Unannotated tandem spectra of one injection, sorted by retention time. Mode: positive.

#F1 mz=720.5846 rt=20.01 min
184.0746,999
185.0782,267
186.0790,108

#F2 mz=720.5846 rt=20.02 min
184.0260,999
185.0335,307
186.0482,119

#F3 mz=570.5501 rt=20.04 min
121.0399,44
125.1359,23
135.0858,84
137.1091,42
149.1116,77
151.1571,38
153.1875,35
207.1895,41
225.1960,434
254.2941,228
272.3220,999
328.3756,124
496.5691,111
514.6200,26

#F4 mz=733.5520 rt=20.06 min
120.9668,533
145.9986,50
164.0093,999
184.0744,92
225.2227,36
272.2981,39
401.2084,40
419.2190,31
448.2839,82
570.5506,831
592.5327,769
610.5427,32
690.5101,187
733.5523,45

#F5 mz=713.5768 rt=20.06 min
225.2218,27
226.2262,26
273.3020,27
570.5509,110
571.5524,122
572.4837,30
572.5562,999

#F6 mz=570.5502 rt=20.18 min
121.1167,38
123.1253,45
135.0397,107
137.0943,40
149.0280,52
151.0471,49
158.1876,36
163.0600,33
207.1772,39
225.1686,422
254.2608,188
272.2869,999
328.3353,126
496.6035,117
514.5057,25
552.7026,24
553.5177,67
570.5496,91

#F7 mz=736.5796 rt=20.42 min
184.0742,999
185.0777,257
186.0785,100

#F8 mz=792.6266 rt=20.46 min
184.0535,159
605.7892,32
606.7484,68
607.6354,274
651.6309,999
733.5661,373
734.6223,938
749.6147,41
774.6997,46

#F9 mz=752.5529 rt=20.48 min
266.3339,37
267.3020,44
361.2631,66
362.3108,142
363.3622,105
364.2990,854
365.2985,999
366.2958,445
387.3252,286
388.2942,632
389.3146,479
390.2998,220
391.3197,389
392.3134,257
611.5566,53
693.6013,32
709.5526,93
734.5596,582

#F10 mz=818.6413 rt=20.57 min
184.0147,870
480.4362,40
578.3688,103
633.6008,84
677.6204,116
758.8328,33
760.5587,999

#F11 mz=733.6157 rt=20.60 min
184.1004,999
185.0699,267
186.1304,131
715.7072,172

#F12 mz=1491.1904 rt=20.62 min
713.6342,23
730.8250,76
731.6069,549
745.6960,35
760.5507,811
761.5890,34
774.6484,98
942.2512,48
943.5688,999

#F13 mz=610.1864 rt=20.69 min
91.0580,114
149.0459,206
167.0566,114
221.0859,273
225.0445,40
239.0966,265
267.0006,25
281.0531,105
285.0116,461
299.0638,331
344.9788,86
355.0722,999
359.0306,24
373.0826,26
400.9872,123
415.0394,100
418.9980,124

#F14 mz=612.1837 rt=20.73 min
91.0579,126
149.0457,209
167.0564,112
221.0857,232
223.0826,89
239.0964,244
241.0930,99
285.0114,236
287.0087,205
299.0634,201
300.0641,91
301.0610,172
355.0719,620
356.0725,386
357.0698,999
402.9849,128
417.0369,116
420.9954,123

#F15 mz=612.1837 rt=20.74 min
221.0918,57
266.9647,28
269.0367,22
281.0536,47
283.1010,63
355.0673,541
356.0730,338
357.0614,999
371.1133,39
372.1151,23
373.1835,50
579.1849,78

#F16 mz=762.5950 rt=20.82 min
184.0965,999
185.0978,234
186.1302,85
378.3503,133
385.4236,50
744.6379,27

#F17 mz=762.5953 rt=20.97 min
184.0744,999
185.0780,236
186.0788,91

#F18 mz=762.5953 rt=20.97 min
183.9876,999
185.0003,226
186.0722,77
378.2388,35
385.3242,22
441.2783,25
480.1864,40
506.1982,106
718.4561,73
719.4584,117

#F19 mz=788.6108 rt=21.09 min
184.0535,999
185.0435,219
186.0537,66
506.3813,63
744.4978,25
745.6117,51

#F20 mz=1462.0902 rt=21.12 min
577.5436,999
603.5834,614
718.6276,80
743.0520,125
744.4840,207
762.6079,222
885.6962,90
936.6354,151

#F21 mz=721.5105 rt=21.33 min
184.0000,999
185.0750,109
280.3379,55
575.6057,21
578.5576,58
579.6283,39
580.6031,140
597.3469,31
663.3395,21
703.5938,25

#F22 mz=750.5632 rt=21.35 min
146.9827,38
164.0087,28
184.0746,999
185.0780,228
186.0791,87
387.2905,22
551.3309,25

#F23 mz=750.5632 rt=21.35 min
184.0438,999
185.0278,265
359.3472,59
364.3801,123
386.3440,56
387.3709,130
392.4251,123
603.6080,60
607.5225,51
608.5775,75
609.8456,63
625.6249,328
626.6069,275
627.6013,47
663.5080,417
705.9205,50
706.5495,380
707.6108,267

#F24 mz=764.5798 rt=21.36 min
280.2984,34
361.3258,41
378.2953,999
387.3076,494
404.3145,180
623.5922,24
663.5653,44
746.6087,169

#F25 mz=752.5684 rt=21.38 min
363.2732,347
364.2406,187
389.4345,118
390.2779,999
611.5006,375
693.5452,40
709.4545,21
734.5902,160

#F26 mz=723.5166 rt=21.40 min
105.9504,59
120.9666,243
146.9827,561
156.0583,56
184.0745,446
185.0786,208
186.0791,229
187.0830,59
247.2044,103
253.8244,59
552.3378,170
577.5262,241
599.5048,552
603.5381,820
607.3929,111
608.3961,218
625.5214,999
664.4613,149

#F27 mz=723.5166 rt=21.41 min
184.0962,82
185.0663,26
186.1643,23
577.5635,57
599.4823,756
603.6171,156
607.2297,39
608.5112,88
625.5187,999
663.4403,119
664.4496,697
680.5871,65
705.5816,51
706.5454,211

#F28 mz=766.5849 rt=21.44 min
102.1282,30
120.9668,342
145.9986,52
146.9827,257
164.0093,999
279.2697,42
387.2914,28
388.2951,46
389.2982,32
439.2242,30
441.2410,41
561.5283,82
583.5097,64
603.5383,597
625.5201,946
643.5301,32
707.5027,480
723.4978,440

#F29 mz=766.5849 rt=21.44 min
163.9560,56
378.3232,31
379.4059,42
388.3205,24
603.6105,27
625.5475,504
643.5377,45
707.5246,835
723.4819,999
748.6970,21
749.5503,23

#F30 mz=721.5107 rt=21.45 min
184.0746,999
185.0782,331
186.0791,217
187.0823,31

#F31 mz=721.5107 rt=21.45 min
184.0476,999
185.0245,214
186.0905,171
187.1808,31
479.0613,34
481.3972,25
578.9209,35
579.7860,22
580.5289,25

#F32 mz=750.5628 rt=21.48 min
184.1318,999
185.0911,266
186.0898,116
239.1557,89
364.4084,299
387.3810,76
390.3821,175
392.3225,326
494.3633,74
603.7264,200
626.4870,519
652.7467,101
662.9492,151
663.5880,736
706.4083,98
707.5504,321
721.0038,196
729.1281,155

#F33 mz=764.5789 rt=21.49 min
91.0548,24
93.0707,32
95.0864,26
102.1283,999
105.0711,26
109.1019,23
119.0868,26
146.9829,34
184.0745,303
185.0784,61
186.0791,36
280.3018,73
359.2628,27
378.2785,76
387.2915,431

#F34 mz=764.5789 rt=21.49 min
184.0515,125
185.0756,27
359.2198,30
378.2826,999
387.3313,453
404.3479,117
406.3947,175
579.6879,28
623.6300,28
639.6447,27
640.6133,62
663.6529,67
746.5983,181
747.6628,21

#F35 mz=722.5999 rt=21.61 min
184.0744,999
185.0780,265
186.0788,116
722.6005,30

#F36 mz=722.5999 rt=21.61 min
184.0559,999
185.0486,299
186.0469,123
705.4324,35

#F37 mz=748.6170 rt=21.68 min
184.0806,902
185.0466,238
186.0557,69
386.2798,54
465.2551,25
483.2969,52
585.6547,20
607.5549,139
625.5618,59
705.4874,999

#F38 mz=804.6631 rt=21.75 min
385.4093,85
386.4240,125
387.3683,58
418.3300,343
419.3859,519
420.4980,336
464.4014,67
490.4415,46
605.5558,121
619.6456,286
663.5978,754
664.5121,71
744.6928,62
745.5389,707
746.7787,117
761.5052,999
762.5881,65
786.6048,110

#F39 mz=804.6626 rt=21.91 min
292.2634,42
390.2448,999
415.3021,538
523.2938,33
663.5613,82
746.5960,37
786.5278,130

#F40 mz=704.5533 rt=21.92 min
95.0865,45
109.1021,58
184.0742,123
266.2599,31
266.2850,90
267.2899,104
268.2937,34
308.2962,31
313.2748,65
314.2805,82
315.2841,47
339.2912,612
340.2946,999
341.2977,602
364.2645,62
365.2667,120
366.2704,72
439.3069,32

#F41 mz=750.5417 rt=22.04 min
95.0861,51
109.1018,40
120.9668,300
121.1019,36
135.1177,31
145.9987,85
164.0094,749
265.2544,41
287.2751,28
305.2858,113
412.2612,66
441.2404,184
443.2560,41
587.5435,300
609.5254,262
627.5356,34
707.5032,999
750.5450,276

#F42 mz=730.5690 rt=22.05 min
97.1023,22
184.0745,125
265.2564,23
292.3032,39
293.3055,68
294.3096,25
339.2914,651
340.2948,999
341.2980,582
390.2789,103
391.2841,144
392.2856,114
465.3235,21
712.5626,41

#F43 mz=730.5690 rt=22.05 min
339.3150,157
340.2871,282
341.2708,155
390.2934,553
391.2909,999
392.2466,554
589.4575,21
712.5103,290

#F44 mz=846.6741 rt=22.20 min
184.0141,115
661.5920,999
662.3682,31
786.6119,51
787.7473,29
788.6139,320

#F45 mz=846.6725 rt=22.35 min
661.6320,999
704.3800,26
705.6063,924
788.5623,931

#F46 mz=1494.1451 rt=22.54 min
605.6479,971
606.5170,999
607.4619,640
734.7152,122
746.9280,490
747.6560,759
748.5112,424
761.0143,199
776.7248,69
854.8031,57
1210.0157,223
1435.6621,38
1476.1506,145

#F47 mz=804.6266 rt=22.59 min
125.0003,20
184.0743,999
185.0779,175
186.0787,44
294.3170,26
392.2933,25
413.3067,80
605.5535,79
804.6366,404

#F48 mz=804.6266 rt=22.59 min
184.0122,139
185.0386,27
392.2422,262
413.2706,135
605.4936,240
745.7573,267
746.5605,999
786.4683,44

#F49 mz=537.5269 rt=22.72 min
99.0719,54
123.0432,54
127.0486,112
141.0956,110
155.0789,156
169.2018,105
183.2286,34
225.2131,206
239.1638,111
257.2974,42
263.2941,234
280.2653,49
281.2464,999
282.2870,125
297.2706,171
299.2721,235
519.4929,113
520.2275,118

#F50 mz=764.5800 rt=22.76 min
95.0860,46
102.1281,50
109.1019,31
120.9668,179
121.1017,36
145.9983,28
164.0092,250
184.0744,164
185.0783,50
250.2544,121
262.2545,999
264.2702,127
279.2704,47
280.2651,105
481.2719,35
601.5582,75
623.5417,99
721.5179,221

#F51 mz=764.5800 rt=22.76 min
184.0076,62
262.2046,408
264.2268,45
340.3800,23
386.2048,27
572.5109,26
584.4985,681
586.5432,104
601.5508,34
602.5640,207
623.5337,70
641.6044,56
720.6248,50
721.4952,999
746.5623,28

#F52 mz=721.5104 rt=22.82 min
93.0705,30
94.9179,27
95.0864,48
117.8446,28
120.9667,113
137.8996,26
184.0744,999
185.0779,153
279.2721,57
281.1451,27
323.9890,28
437.2076,43
481.2743,51
601.5555,28
620.5235,28
623.5388,50
672.6305,27
721.5027,110

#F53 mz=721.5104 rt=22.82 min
184.0724,856
185.0968,92
279.3276,52
435.5051,74
467.1441,92
481.3922,315
495.5865,50
532.6673,37
578.8331,71
579.7440,47
580.6772,222
583.6790,38
597.6014,85
601.5606,567
623.6318,999
661.6147,45
663.6076,49
703.2658,171

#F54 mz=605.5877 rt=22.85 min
299.2823,819
300.3586,31
341.3876,55
346.3795,742
569.7123,83
570.5916,999
588.5290,888

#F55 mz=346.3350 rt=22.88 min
81.0650,76
83.1037,80
93.1232,53
95.1244,100
97.0748,94
98.0905,77
111.1397,72
121.0866,247
123.1411,54
135.0993,227
136.1015,56
149.1130,118
163.2056,77
172.1788,84
253.2743,78
254.2840,534
271.3219,171
272.3175,999

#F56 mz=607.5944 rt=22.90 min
95.0866,65
109.1026,23
125.0133,24
217.2287,27
225.0195,25
225.0387,27
232.1313,25
257.0009,26
299.9644,24
318.8634,23
434.4256,28
439.2077,134
495.2689,999
523.4228,26
550.3804,28
551.3317,709
583.1284,38
599.5309,37

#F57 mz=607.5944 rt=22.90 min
299.3258,163
300.2773,400
301.3076,181
341.3827,53
342.3743,29
343.3732,26
346.3004,149
347.3490,322
348.3571,245
495.3104,165
550.3040,39
551.3184,999
552.0872,38
570.7285,44
571.7286,106
572.5963,795
588.9891,34
590.4549,867

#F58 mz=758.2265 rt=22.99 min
91.0579,98
149.0458,447
167.0565,250
221.0857,267
223.0651,38
225.0444,305
239.0965,285
281.0527,353
285.0115,129
299.0636,999
341.0197,216
344.9785,158
355.0721,391
359.0306,737
415.0392,475
429.0913,163
475.0063,57
503.1093,37

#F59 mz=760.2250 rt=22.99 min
149.0458,462
167.0564,273
184.0744,435
221.0857,290
225.0441,301
239.0964,331
281.0528,298
299.0636,999
300.0640,371
301.0611,495
355.0718,355
357.0696,274
359.0304,523
360.0307,300
361.0283,449
415.0390,297
416.0392,242
417.0373,472

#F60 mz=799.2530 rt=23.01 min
184.0219,503
532.3923,25
621.6748,34
657.5573,270
658.5480,130
738.5546,196
739.5540,999
740.5057,191
755.5455,20

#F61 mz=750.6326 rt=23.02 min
184.0047,999
185.0303,287
186.0542,110

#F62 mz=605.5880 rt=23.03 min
137.1310,54
247.2629,143
264.2263,431
265.2560,578
293.2852,139
299.2883,979
321.3428,111
325.3410,61
341.3754,138
345.4040,66
346.3368,686
531.5515,52
545.5338,79
570.5596,999
575.7510,106
577.6645,76
587.7292,666
588.5624,705

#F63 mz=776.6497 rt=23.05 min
164.0094,43
184.0745,999
185.0781,212
186.0789,72
635.5418,35
733.5187,101

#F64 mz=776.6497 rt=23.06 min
184.0119,999
185.0140,219
186.0057,56
414.2586,67
483.0924,31
635.5762,105
652.7757,20
653.5741,54
732.6182,46
733.5253,813

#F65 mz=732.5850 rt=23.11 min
95.0857,47
97.1015,30
123.1176,32
124.9378,56
142.9485,31
184.0743,999
266.2864,88
267.2892,123
295.2896,28
339.2904,37
340.2943,43
364.2638,95
365.2657,100
366.2678,51
367.3224,488
368.3260,888
369.3288,655
714.5771,39

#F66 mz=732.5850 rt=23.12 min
183.9915,26
266.2565,28
267.2374,29
364.2292,730
365.2383,999
366.2418,491
367.2785,198
368.2795,367
369.2829,243
392.2317,39
393.2542,55
394.2698,40
591.4998,29
714.5137,390

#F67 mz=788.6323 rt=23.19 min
184.0121,102
364.2798,24
392.2980,51
589.5409,34
647.6473,21
730.4619,999
731.0908,758

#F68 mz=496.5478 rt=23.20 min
254.2222,22
268.2947,909
272.3310,81
440.2026,99
478.5787,999
479.5468,95

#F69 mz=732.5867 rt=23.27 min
339.2787,51
340.2902,72
341.2537,42
364.2342,39
365.2462,52
366.2693,29
368.3849,21
392.2932,180
393.2857,282
394.2737,165
591.5189,999
714.5483,101

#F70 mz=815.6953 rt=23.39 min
184.0150,999
185.0436,210
186.0638,59
755.5515,93
756.5970,29
796.6855,107
797.7018,176

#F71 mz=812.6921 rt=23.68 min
146.9836,134
168.8090,36
175.8199,45
184.0743,999
193.1658,43
207.9998,238
233.1392,37
243.8072,43
264.2715,136
265.2749,167
274.8705,36
282.2823,60
357.7221,37
507.5959,38
554.5687,39
605.5598,42
607.5891,44
753.5872,76

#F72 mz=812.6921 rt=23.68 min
184.1166,68
208.0226,22
627.5363,38
630.6549,23
631.7861,75
632.7437,130
650.7601,31
671.6629,65
752.5438,81
753.5750,217
754.5844,36
769.5657,42
794.6493,999

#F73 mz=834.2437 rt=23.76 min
149.0459,501
167.0564,308
221.0857,467
225.0443,298
239.0965,468
281.0528,216
285.0111,313
299.0636,805
300.0640,253
301.0616,298
355.0720,999
356.0729,572
357.0698,625
359.0308,373
360.0314,182
361.0286,184
415.0389,194
417.0369,202

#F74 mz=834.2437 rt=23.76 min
221.0454,57
266.9774,166
268.0598,53
269.0526,82
281.0482,317
282.0511,147
283.0141,133
355.0726,999
356.0834,583
357.0849,756
429.1239,90
430.2226,75
431.0632,111
503.1375,104
504.1108,90
505.0934,145
577.1404,52
579.1911,49

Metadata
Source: Homo sapiens
Acquired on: LTQ Orbitrap Velos
Study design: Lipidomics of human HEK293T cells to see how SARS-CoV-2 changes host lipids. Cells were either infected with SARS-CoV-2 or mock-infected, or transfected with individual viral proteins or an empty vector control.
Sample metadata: treatment: viral protein NSP1 plasmid; strain: HEK293T; material: cells; time: 48 h
Project: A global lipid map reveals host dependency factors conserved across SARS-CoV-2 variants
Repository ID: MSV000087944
